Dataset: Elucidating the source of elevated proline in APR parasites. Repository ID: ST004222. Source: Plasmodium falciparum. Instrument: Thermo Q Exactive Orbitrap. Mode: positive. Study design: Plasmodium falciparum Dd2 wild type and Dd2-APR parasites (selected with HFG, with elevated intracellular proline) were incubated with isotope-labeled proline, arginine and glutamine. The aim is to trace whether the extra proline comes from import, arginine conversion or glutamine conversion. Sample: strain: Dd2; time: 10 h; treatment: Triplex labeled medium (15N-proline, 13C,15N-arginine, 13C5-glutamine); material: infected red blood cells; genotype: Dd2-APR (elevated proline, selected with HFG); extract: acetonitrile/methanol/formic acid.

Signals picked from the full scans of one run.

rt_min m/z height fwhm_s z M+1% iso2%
4.22 442.060 2.4e5 59 - - -
4.22 181.038 1.3e5 51 - - -
4.23 285.047 2.9e5 59 - - -
4.23 391.054 2.6e5 42 - - -
4.23 214.126 1.4e5 5 - - -
4.24 216.096 1.4e5 11 - - -
4.25 214.123 2.1e5 13 - - -
4.25 172.957 4.4e5 1 - - -
4.25 182.985 3.1e5 2 - - -
4.25 111.020 2.4e5 1 - - -
4.25 100.050 1.2e5 9 - - -
4.26 214.121 1.4e5 3 - - -
4.26 214.172 2.8e5 1 - - -
4.27 214.059 1.6e5 8 - - -
4.27 172.957 7.3e5 1 - - -
4.27 203.931 5.3e5 2 - - -
4.27 154.990 4.5e5 1 - - -
4.27 182.985 4.3e5 1 - - -
4.27 111.020 3.8e5 1 - - -
4.27 174.954 2.3e5 2 - - -
4.27 144.938 2.2e5 2 - - -
4.27 244.958 2.1e5 2 - - -
4.27 139.988 1.5e5 1 - - -
4.27 112.018 1.4e5 3 - - -
4.27 174.957 1.1e5 1 - - -
4.27 244.911 1.1e5 1 - - -
4.29 214.054 1.5e5 3 - - -
4.29 118.086 1.4e5 2 - - -
4.30 110.020 6.7e5 2 - - -
4.30 98.512 3.5e5 2 - - -
4.30 214.101 2.3e5 10 - - -
4.31 118.067 1.2e5 3 - - -
4.31 214.075 1.2e5 2 - - -
4.32 100.102 1.3e5 3 - - -
4.34 216.095 1.8e5 17 - - -
4.35 520.510 1.9e5 6 1 35 -
4.36 214.101 3.0e5 20 - - -
4.37 77.038 7.9e5 10 - - -
4.37 172.957 5.5e5 1 - - -
4.37 203.931 4.3e5 2 - - -
4.37 111.020 3.4e5 1 - - -
4.37 154.990 3.2e5 2 - - -
4.37 182.985 3.2e5 2 - - -
4.37 214.008 3.1e5 7 - - -
4.37 144.938 1.6e5 2 - - -
4.37 139.988 1.5e5 2 - - -
4.38 550.629 4.3e5 6 1 43 -
4.38 121.040 1.4e5 8 - - -
4.39 110.020 7.9e5 1 - - -
4.39 98.512 6.1e5 1 - - -
4.40 214.079 2.8e5 35 - - -
4.40 214.104 1.4e5 20 - - -
4.40 522.598 1.2e5 6 - - -
4.41 172.957 4.8e5 1 - - -
4.41 154.990 3.2e5 2 - - -
4.41 182.985 3.1e5 1 - - -
4.41 214.170 2.9e5 7 1 14 -
4.41 113.964 2.5e5 2 - - -
4.41 203.931 1.9e5 1 - - -
4.41 111.020 1.8e5 2 - - -
4.41 205.928 1.6e5 2 - - -
4.41 89.507 1.6e5 2 - - -
4.41 174.954 1.3e5 2 - - -
4.41 214.057 2.4e5 24 1 7 -
4.42 347.954 1.7e5 31 - - -
4.42 668.619 1.3e5 6 1 49 -
4.43 98.512 7.5e5 1 - - -
4.43 172.957 3.3e5 1 - - -
4.43 182.985 1.9e5 1 - - -
4.43 203.931 1.3e5 1 - - -
4.43 123.092 2.7e5 9 - - -
4.43 118.067 1.4e5 12 - - -
4.44 214.010 3.0e5 6 - - -
4.44 625.520 1.7e5 6 1 45 -
4.44 95.049 1.2e5 36 - - -
4.44 190.071 1.3e5 10 - - -
4.45 214.172 3.2e5 7 - - -
4.45 88.076 2.1e5 2 - - -
4.46 599.504 3.1e5 6 1 46 -
4.46 601.520 7.9e5 5 1 45 -
4.46 130.050 4.4e5 12 - - -
4.46 214.122 2.5e5 3 - - -
4.46 214.054 1.9e5 8 - - -
4.46 627.536 1.2e5 5 1 57 -
4.47 172.957 5.0e5 2 - - -
4.47 182.986 2.7e5 1 - - -
4.47 111.020 1.9e5 1 - - -
4.47 131.930 1.9e5 3 - - -
4.47 174.954 1.6e5 1 - - -
4.47 214.076 1.2e5 7 - - -
4.47 225.099 1.5e5 9 - - -
4.48 135.067 4.4e5 10 - - -
4.48 123.092 3.2e5 5 - - -
4.48 573.489 1.3e5 3 - - -
4.49 195.088 1.8e5 11 - - -
4.49 339.290 1.7e5 6 - - -
4.49 214.081 2.5e5 19 - - -
4.49 220.082 1.2e5 9 - - -
4.49 154.990 3.9e5 2 - - -
4.49 113.964 3.0e5 3 - - -
4.50 326.379 1.7e5 6 1 31 -
4.50 575.504 5.8e5 5 1 40 -
4.50 605.551 3.9e5 5 1 39 10
4.51 341.306 2.2e5 9 - - -
4.51 388.394 1.3e5 4 1 26 -
4.51 313.274 5.5e5 6 1 22 -
4.51 360.363 2.0e5 6 1 31 -
4.52 298.347 1.8e5 8 - - -
4.52 214.121 1.9e5 2 - - -
4.53 98.512 6.7e5 1 - - -
4.53 332.332 6.6e5 8 1 25 -
4.53 214.007 3.0e5 3 - - -
4.53 182.985 3.0e5 1 - - -
4.53 82.945 1.5e5 33 - - -
4.53 256.821 1.2e5 11 - - -
4.54 154.991 3.2e5 2 - - -
4.55 655.317 7.0e5 3 1 37 8
4.55 304.300 4.8e5 10 1 22 -
4.55 216.096 1.7e5 18 - - -
4.58 258.280 2.3e5 9 - - -
4.58 319.161 7.0e5 10 1 26 -
4.58 312.363 2.1e5 9 - - -
4.58 205.928 2.0e5 7 - - -
4.58 139.988 1.7e5 2 - - -
4.58 213.960 1.2e5 5 - - -
4.59 146.981 6.2e5 21 1 6 -
4.60 230.248 5.7e5 10 - - -
4.60 340.394 1.9e5 11 1 27 -
4.60 214.253 1.3e5 6 - - -
4.60 74.024 4.4e5 2 - - -
4.60 214.173 2.9e5 3 - - -
4.60 141.959 2.1e5 2 - - -
4.61 154.991 6.3e5 2 - - -
4.61 182.986 4.5e5 2 - - -
4.61 262.181 4.2e5 14 - - -
4.61 113.964 4.0e5 2 - - -
4.61 174.954 3.2e5 2 - - -
4.61 131.930 3.0e5 2 - - -
4.61 111.020 2.9e5 2 - - -
4.61 110.522 1.8e5 2 - - -
4.61 144.938 1.6e5 5 - - -
4.61 244.958 1.3e5 5 - - -
4.61 149.941 1.3e5 3 - - -
4.61 100.102 1.3e5 5 - - -
4.61 112.018 1.2e5 3 - - -
4.61 99.081 3.0e5 42 - - -
4.61 203.931 2.9e5 2 - - -
4.61 205.017 1.9e5 9 - - -
4.61 322.192 1.3e5 9 1 29 -
4.62 164.057 4.6e5 7 - - -
4.63 430.390 7.9e5 10 1 29 -
4.63 74.024 6.6e5 2 - - -
4.63 294.906 1.2e5 30 - - -
4.63 402.358 5.5e5 10 1 26 -
4.64 284.332 1.9e5 11 1 28 -
4.64 372.348 1.8e5 11 - - -
4.64 118.086 1.4e5 7 - - -
4.65 111.055 1.1e5 6 - - -
4.65 74.024 7.8e5 5 - - -
4.65 199.033 5.2e5 6 - - -
4.65 255.028 2.0e5 5 - - -
4.65 157.061 1.4e5 7 - - -
4.65 237.018 1.3e5 6 - - -
4.66 136.112 2.4e5 5 - - -
4.67 212.022 1.7e5 6 - - -
4.68 134.040 1.5e5 6 - - -
4.68 127.039 1.4e5 13 - - -
4.68 276.075 1.4e5 7 - - -
4.69 176.962 1.7e5 33 - - -
4.69 103.956 1.6e5 13 - - -
4.69 80.948 3.6e5 34 - - -
4.69 230.140 2.8e5 33 - - -
4.69 132.102 1.3e5 14 - - -
4.69 158.097 1.3e5 3 - - -
4.69 134.049 1.2e5 7 - - -
4.70 354.052 1.1e5 10 - - -
4.70 214.101 2.1e5 3 - - -
4.70 121.966 1.8e5 17 - - -
4.70 395.048 1.2e5 29 - - -
4.71 499.058 3.6e5 59 - - -
4.71 503.052 1.4e5 55 - - -
4.71 141.111 1.4e5 26 - - -
4.71 369.384 1.2e5 4 - - -
4.72 111.020 2.5e5 3 - - -
4.72 214.079 2.3e5 3 - - -
4.72 89.507 2.0e5 2 - - -
4.72 112.018 1.2e5 2 - - -
4.72 137.087 7.5e5 2 - - -
4.72 137.030 5.1e5 1 - - -
4.72 304.155 4.9e5 6 1 29 -
4.72 122.097 3.8e5 6 - - -
4.72 165.114 2.6e5 9 - - -
4.72 154.123 1.5e5 10 - - -
4.72 155.154 1.4e5 5 - - -
4.72 258.064 1.2e5 3 - - -
4.73 137.063 6.2e5 2 - - -
4.73 310.311 4.6e5 4 1 19 -
4.73 104.107 3.1e5 3 - - -
4.73 119.035 2.5e5 3 - - -
4.73 142.123 2.0e5 7 - - -
